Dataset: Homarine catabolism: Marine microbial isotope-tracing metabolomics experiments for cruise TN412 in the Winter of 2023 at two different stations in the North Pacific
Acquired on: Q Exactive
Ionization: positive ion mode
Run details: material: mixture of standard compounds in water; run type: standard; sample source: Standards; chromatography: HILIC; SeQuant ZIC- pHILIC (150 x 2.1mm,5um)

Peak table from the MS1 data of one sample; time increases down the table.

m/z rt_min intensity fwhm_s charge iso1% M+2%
100.025 2.90 2.5e4 6 - - -
243.098 2.91 6.4e4 27 - - -
112.200 2.91 3.1e4 35 - - -
460.270 2.91 2.7e4 22 - - -
171.138 2.91 2.6e4 27 - - -
112.050 2.93 3.9e4 22 - - -
276.144 2.94 2.7e4 12 - - -
274.910 2.94 2.6e4 6 - - -
265.079 2.96 9.5e4 31 - - -
235.081 2.96 5.3e4 73 - - -
476.167 2.96 5.0e4 33 - - -
98.985 2.96 3.6e4 37 - - -
68.050 2.96 3.2e4 61 - - -
149.027 2.96 2.7e4 6 - - -
96.081 2.97 9.2e4 11 - - -
137.082 3.00 1.2e5 6 - - -
102.067 3.00 1.1e5 6 - - -
136.087 3.00 9.8e4 5 - - -
151.097 3.00 8.4e4 6 - - -
179.093 3.00 6.2e4 13 - - -
164.093 3.00 5.5e4 5 - - -
101.108 3.00 2.5e4 7 - - -
287.061 3.02 2.2e5 37 1 14 -
69.045 3.02 4.2e4 18 - - -
105.045 3.03 3.7e4 10 - - -
128.054 3.03 3.0e4 24 - - -
91.030 3.09 9.4e4 90 - - -
492.324 3.09 3.8e4 113 - - -
420.146 3.11 3.3e4 26 - - -
327.054 3.13 6.0e4 42 - - -
112.421 3.13 4.7e4 12 - - -
65.027 3.13 2.7e4 23 - - -
150.027 3.13 2.6e4 8 - - -
137.082 3.14 1.9e5 5 - - -
136.087 3.14 1.5e5 5 - - -
151.098 3.14 1.4e5 4 - - -
124.041 3.14 1.3e5 5 - - -
167.093 3.14 1.1e5 4 - - -
126.066 3.14 1.1e5 5 - - -
102.067 3.14 1.0e5 5 - - -
152.082 3.14 1.0e5 6 - - -
220.119 3.14 9.8e4 6 - - -
128.082 3.14 8.3e4 8 - - -
179.093 3.14 8.3e4 8 - - -
139.098 3.14 8.3e4 7 - - -
149.082 3.14 7.7e4 6 - - -
122.006 3.14 7.3e4 5 - - -
195.088 3.14 5.0e4 9 - - -
111.067 3.14 4.7e4 28 - - -
96.056 3.14 4.6e4 9 - - -
129.066 3.14 3.8e4 15 - - -
236.113 3.14 3.5e4 28 - - -
107.061 3.14 3.3e4 6 - - -
157.097 3.14 2.8e4 13 - - -
143.082 3.14 2.8e4 13 - - -
93.045 3.14 2.7e4 45 - - -
302.305 3.14 2.7e4 8 - - -
381.110 3.14 2.6e4 8 - - -
105.074 3.17 4.0e4 79 - - -
152.047 3.17 3.9e4 18 - - -
405.199 3.17 3.5e4 24 - - -
208.127 3.17 2.9e4 5 - - -
365.207 3.17 2.5e4 25 - - -
112.421 3.19 5.6e4 11 - - -
158.154 3.19 2.7e4 18 - - -
114.128 3.22 3.0e4 87 - - -
199.169 3.22 2.7e4 26 - - -
153.139 3.23 3.4e4 70 - - -
288.290 3.25 2.7e4 7 - - -
112.051 3.26 6.8e4 24 - - -
112.175 3.26 6.5e4 27 - - -
212.074 3.26 4.9e4 7 - - -
229.068 3.28 5.9e4 77 - - -
336.326 3.28 4.2e4 66 - - -
112.025 3.28 3.9e4 27 - - -
297.041 3.28 2.8e4 7 - - -
399.109 3.28 2.6e4 6 - - -
142.123 3.28 2.6e4 12 - - -
153.077 3.29 2.0e5 19 - - -
313.996 3.29 6.9e4 60 - - -
316.188 3.29 3.8e4 25 - - -
339.004 3.29 3.2e4 12 - - -
125.091 3.29 2.8e4 6 - - -
82.053 3.31 3.0e4 26 - - -
124.044 3.31 2.5e4 7 - - -
114.119 3.32 1.7e5 180 - - -
180.138 3.32 6.0e4 33 - - -
384.403 3.32 3.7e4 5 - - -
143.154 3.32 2.7e4 21 - - -
279.159 3.32 2.7e4 40 - - -
140.169 3.34 3.9e4 6 - - -
226.180 3.34 3.3e4 46 - - -
270.038 3.34 2.8e4 6 - - -
268.104 3.36 3.1e4 18 - - -
226.053 3.36 2.6e4 19 - - -
335.978 3.37 5.7e4 25 - - -
97.089 3.37 5.0e4 37 - - -
256.059 3.37 4.7e4 13 - - -
362.092 3.37 4.4e4 28 - - -
139.988 3.37 3.7e4 6 - - -
66.035 3.37 3.6e4 15 - - -
239.149 3.37 3.2e4 41 - - -
119.090 3.39 8.0e4 133 - - -
141.113 3.39 5.1e4 8 - - -
223.046 3.39 4.2e4 22 - - -
213.094 3.39 3.5e4 57 - - -
105.045 3.40 5.0e4 15 - - -
256.165 3.40 4.2e4 55 - - -
152.047 3.40 3.6e4 8 - - -
390.062 3.43 6.3e4 15 - - -
529.137 3.43 4.4e4 15 - - -
284.295 3.43 4.3e4 12 - - -
354.051 3.45 6.2e4 31 - - -
207.018 3.45 3.8e4 36 - - -
227.191 3.45 3.3e4 11 - - -
239.149 3.46 3.4e4 7 - - -
338.056 3.48 4.7e4 27 - - -
228.196 3.49 5.8e4 15 - - -
215.088 3.49 4.1e4 13 - - -
251.985 3.49 3.8e4 5 - - -
112.421 3.51 6.8e4 31 - - -
111.805 3.51 6.7e4 53 - - -
139.652 3.51 5.5e4 15 - - -
255.022 3.51 5.0e4 30 - - -
140.514 3.51 4.9e4 12 - - -
112.062 3.52 8.8e4 10 - - -
212.061 3.52 7.2e4 32 - - -
142.089 3.52 6.1e4 9 - - -
97.040 3.52 5.6e4 13 - - -
163.098 3.52 4.9e4 11 - - -
112.050 3.52 4.9e4 8 - - -
107.967 3.52 4.0e4 22 - - -
70.066 3.54 1.0e5 72 - - -
448.115 3.54 8.8e4 14 - - -
343.296 3.54 3.7e4 8 - - -
228.232 3.54 3.5e4 7 - - -
114.128 3.54 2.9e4 5 - - -
88.048 3.55 6.4e4 21 - - -
82.049 3.55 3.3e4 7 - - -
138.066 3.57 1.2e5 16 - - -
89.072 3.57 1.0e5 9 - - -
127.087 3.57 7.7e4 18 - - -
136.087 3.57 7.3e4 9 - - -
152.082 3.57 6.1e4 10 - - -
114.067 3.57 5.4e4 13 - - -
106.065 3.57 4.8e4 17 - - -
384.358 3.58 3.2e4 5 - - -
555.177 3.60 7.2e4 10 - - -
198.185 3.60 5.1e4 16 - - -
128.071 3.60 4.6e4 8 - - -
101.060 3.60 3.9e4 5 - - -
139.988 3.60 3.9e4 8 - - -
141.113 3.60 3.9e4 8 - - -
82.066 3.61 7.5e4 11 - - -
84.045 3.61 5.0e4 11 - - -
473.198 3.63 1.2e5 61 - - -
207.106 3.63 7.4e4 15 - - -
82.014 3.63 4.3e4 13 - - -
72.081 3.64 1.7e5 7 - - -
261.121 3.64 5.8e4 33 - - -
95.025 3.66 1.4e5 27 - - -
172.097 3.66 1.4e5 33 - - -
154.086 3.66 1.1e5 37 - - -
112.175 3.66 8.1e4 14 - - -
318.166 3.66 7.5e4 14 - - -
220.082 3.66 5.6e4 14 - - -
67.042 3.66 3.9e4 8 - - -
105.074 3.67 4.1e4 6 - - -
96.045 3.69 5.4e4 22 - - -
336.326 3.69 4.9e4 11 - - -
166.680 3.71 5.8e4 28 - - -
91.042 3.72 7.1e4 31 - - -
503.093 3.72 4.8e4 7 - - -
144.081 3.74 1.7e5 25 - - -
126.092 3.74 9.8e4 46 - - -
416.103 3.74 9.1e4 27 - - -
95.050 3.74 7.6e4 27 - - -
188.092 3.74 7.2e4 59 - - -
248.170 3.74 6.3e4 54 - - -
105.055 3.75 2.1e5 16 - - -
235.055 3.75 7.4e4 21 - - -
141.102 3.75 3.8e4 10 - - -
527.208 3.78 2.0e5 23 1 22 -
474.157 3.78 1.4e5 29 - - -
191.092 3.78 8.7e4 19 - - -
461.161 3.78 8.5e4 14 - - -
94.074 3.80 6.1e4 11 - - -
77.039 3.80 5.6e4 18 - - -
343.296 3.80 4.3e4 8 - - -
165.568 3.81 8.6e4 28 - - -
102.047 3.81 7.3e4 17 - - -
123.072 3.81 5.7e4 7 - - -
96.081 3.83 9.4e4 63 - - -
548.150 3.83 7.2e4 27 - - -
318.166 3.83 5.6e4 21 - - -
105.045 3.84 5.9e4 40 - - -
130.086 3.86 6.4e4 18 - - -
161.096 3.87 7.3e4 60 - - -
207.106 3.87 5.6e4 17 - - -
195.123 3.89 6.2e4 21 - - -
